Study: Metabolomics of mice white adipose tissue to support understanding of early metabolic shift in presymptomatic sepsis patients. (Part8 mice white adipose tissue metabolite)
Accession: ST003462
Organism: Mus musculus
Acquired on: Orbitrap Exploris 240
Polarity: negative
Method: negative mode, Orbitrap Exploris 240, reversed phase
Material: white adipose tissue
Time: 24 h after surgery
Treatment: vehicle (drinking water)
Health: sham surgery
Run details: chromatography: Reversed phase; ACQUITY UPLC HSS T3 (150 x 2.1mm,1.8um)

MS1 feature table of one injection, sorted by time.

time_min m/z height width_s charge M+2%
1.25 431.833 4.7e4 3 - -
1.25 264.767 3.8e4 3 - -
1.25 291.740 3.5e4 3 - -
1.26 297.775 1.0e5 3 - -
1.26 299.773 6.0e4 3 - -
1.26 307.804 3.9e4 3 - -
1.27 267.848 5.0e4 12 - -
1.27 171.879 4.9e4 8 - -
1.28 238.858 8.2e4 8 - -
1.28 159.894 4.6e4 8 - -
1.28 240.855 3.8e4 8 - -
1.28 194.103 3.0e4 3 - -
1.28 285.853 3.0e4 7 - -
1.29 308.099 2.8e4 3 - -
1.29 217.871 2.7e4 5 - -
1.30 148.879 4.9e4 7 - -
1.30 156.895 3.4e4 8 - -
1.30 316.801 3.4e4 7 - -
1.32 160.893 4.8e4 7 - -
1.32 232.764 4.7e4 5 - -
1.32 230.766 3.4e4 6 - -
1.32 336.835 2.9e4 9 - -
1.33 238.875 6.9e4 7 - -
1.33 275.907 6.3e4 4 - -
1.33 234.761 3.7e4 5 - -
1.33 210.880 2.8e4 7 - -
1.34 273.910 1.1e5 3 - -
1.34 293.885 4.1e4 7 - -
1.34 656.716 4.1e4 5 - -
1.34 309.887 3.9e4 3 - -
1.34 164.895 3.4e4 7 - -
1.34 265.890 3.4e4 6 - -
1.34 240.872 3.2e4 7 - -
1.35 185.022 1.3e5 3 - -
1.36 213.910 9.9e4 3 - -
1.36 238.911 9.0e4 3 - -
1.36 293.921 5.0e4 3 - -
1.37 235.962 1.1e5 3 - -
1.37 335.887 8.1e4 3 - -
1.37 227.931 7.2e4 3 - -
1.37 110.976 5.8e4 3 - -
1.37 481.818 5.6e4 3 - -
1.37 157.037 5.4e4 3 - -
1.37 177.933 4.6e4 3 - -
1.37 155.884 4.6e4 3 - -
1.37 256.059 2.8e4 4 - -
1.37 337.888 2.8e4 2 - -
1.38 154.947 9.2e4 25 - -
1.38 349.868 9.0e4 5 - -
1.38 182.897 8.5e4 17 - -
1.38 161.004 6.6e4 3 - -
1.38 207.009 4.7e4 3 - -
1.38 360.082 4.2e4 3 - -
1.38 210.950 4.2e4 9 - -
1.38 130.875 4.0e4 5 - -
1.38 264.925 3.5e4 3 - -
1.38 150.983 3.2e4 24 - -
1.38 185.947 3.2e4 7 - -
1.38 461.015 3.1e4 3 - -
1.38 297.042 3.0e4 3 - -
1.38 261.926 2.9e4 3 - -
1.40 339.838 1.1e5 5 - -
1.40 206.103 9.6e4 3 - -
1.40 92.920 7.7e4 3 - -
1.40 196.941 6.3e4 47 - -
1.40 188.941 6.2e4 5 - -
1.40 315.085 5.7e4 3 - -
1.40 193.877 4.8e4 7 - -
1.40 246.955 4.6e4 3 - -
1.40 228.960 4.3e4 7 - -
1.40 149.887 4.2e4 7 - -
1.40 207.918 3.9e4 7 - -
1.40 152.978 3.6e4 5 - -
1.40 174.865 3.3e4 4 - -
1.40 258.916 3.3e4 5 - -
1.40 341.835 3.1e4 6 - -
1.40 124.886 3.1e4 5 - -
1.40 163.929 3.1e4 7 - -
1.40 175.942 3.0e4 7 - -
1.40 94.917 2.7e4 4 - -
1.41 256.955 1.1e5 12 - -
1.41 210.884 6.4e4 7 - -
1.41 98.907 5.9e4 12 - -
1.41 248.887 5.6e4 5 - -
1.41 146.082 5.6e4 3 - -
1.41 200.933 5.4e4 23 - -
1.41 240.855 4.9e4 5 - -
1.41 142.947 2.8e4 22 - -
1.42 159.869 7.9e4 21 - -
1.42 212.882 6.5e4 7 - -
1.42 138.860 5.8e4 14 - -
1.42 237.924 5.5e4 3 - -
1.42 203.906 3.1e4 7 - -
1.43 334.838 6.4e4 14 1 -
1.43 255.840 4.3e4 3 - -
1.43 229.892 4.2e4 3 - -
1.43 254.976 4.1e4 4 - -
1.44 343.995 7.7e4 25 1 -
1.47 344.948 3.5e4 3 - -
1.47 354.976 3.5e4 3 - -
1.47 346.945 3.3e4 2 - -
1.50 565.048 3.7e4 4 - -
1.50 216.871 3.5e4 7 - -
1.51 199.805 6.4e4 9 - -
1.52 189.870 1.2e5 9 - -
1.52 228.846 8.5e4 8 - -
1.52 230.843 6.6e4 7 - -
1.52 203.844 3.9e4 11 - -
1.53 287.926 1.1e5 3 - -
1.53 148.879 9.7e4 38 - -
1.53 297.955 8.3e4 3 - -
1.53 289.923 7.7e4 4 - -
1.53 210.879 5.3e4 7 - -
1.53 85.947 4.3e4 6 - -
1.55 248.904 1.3e5 9 - -
1.55 133.907 1.2e5 10 - -
1.55 533.106 1.1e5 2 - -
1.55 303.914 1.1e5 3 - -
1.55 158.908 7.5e4 4 - -
1.55 161.894 7.4e4 5 - -
1.55 275.919 7.3e4 36 - -
1.55 197.940 7.3e4 25 - -
1.55 130.062 7.2e4 2 - -
1.55 220.909 7.2e4 6 - -
1.55 164.895 6.7e4 8 - -
1.55 315.864 6.7e4 24 - -
1.55 240.872 5.1e4 38 - -
1.55 151.897 3.9e4 10 - -
1.55 181.908 2.9e4 6 - -
1.55 469.782 2.7e4 4 - -
1.55 114.918 2.6e4 4 - -
1.56 344.866 1.2e5 22 1 34
1.56 465.787 1.1e5 41 1 -
1.56 160.893 1.1e5 7 - -
1.56 159.894 1.0e5 7 - -
1.56 156.895 8.6e4 8 - -
1.56 352.853 8.3e4 27 1 -
1.56 461.795 7.1e4 25 1 -
1.56 190.888 6.2e4 3 - -
1.56 498.785 5.9e4 33 - -
1.56 158.893 5.7e4 5 - -
1.56 146.931 5.5e4 3 - -
1.56 191.020 5.2e4 5 - -
1.56 188.888 4.9e4 5 - -
1.56 87.009 4.8e4 14 - -
1.56 267.908 4.8e4 7 - -
1.56 277.937 4.7e4 2 - -
1.56 187.889 4.1e4 6 - -
1.56 192.890 3.9e4 3 - -
1.56 199.936 3.9e4 25 - -
1.56 455.758 3.8e4 38 - -
1.56 184.890 3.1e4 6 - -
1.56 189.889 3.0e4 4 - -
1.56 143.952 2.9e4 9 - -
1.56 209.927 2.8e4 9 - -
1.56 509.798 2.8e4 7 - -
1.56 186.888 2.7e4 3 - -
1.57 173.009 1.1e5 3 - -
1.57 335.942 9.7e4 3 - -
1.57 99.009 8.4e4 3 - -
1.57 254.015 7.3e4 3 - -
1.57 228.994 6.6e4 3 - -
1.57 281.905 5.2e4 3 - -
1.57 327.910 5.0e4 3 - -
1.57 112.988 4.6e4 3 - -
1.57 129.019 4.1e4 3 - -
1.57 111.009 4.1e4 3 - -
1.57 178.884 2.6e4 3 - -
1.59 166.018 4.7e4 3 - -
1.60 133.014 3.9e4 4 - -
1.60 606.075 3.2e4 7 - -
1.63 133.907 8.9e4 3 - -
1.64 216.871 3.3e4 7 - -
1.64 295.882 3.1e4 36 - -
1.64 211.831 2.7e4 7 - -
1.69 340.855 2.8e4 32 - -
1.70 335.862 3.3e4 30 - -
1.70 646.686 2.7e4 16 - -
1.71 500.784 3.5e4 33 - -
1.71 512.794 2.9e4 26 - -
1.71 208.935 2.7e4 29 - -
1.72 496.790 4.5e4 36 - -
1.72 308.865 3.9e4 26 - -
1.72 657.717 3.1e4 17 - -
1.74 155.910 4.6e4 41 - -
1.75 611.718 3.6e4 33 - -
1.76 153.913 1.3e5 41 - -
1.76 656.715 9.4e4 30 - -
1.77 213.873 9.7e4 40 - -
1.77 293.885 9.5e4 38 - -
1.77 91.912 9.0e4 37 - -
1.77 143.884 8.8e4 40 - -
1.77 252.916 7.4e4 34 - -
1.77 265.890 7.1e4 30 - -
1.77 463.794 6.8e4 22 - -
1.77 169.907 6.3e4 30 - -
1.77 309.856 4.8e4 35 - -
1.77 119.908 4.0e4 3 - -
1.77 267.887 2.8e4 19 - -
1.79 133.907 9.2e4 20 - -
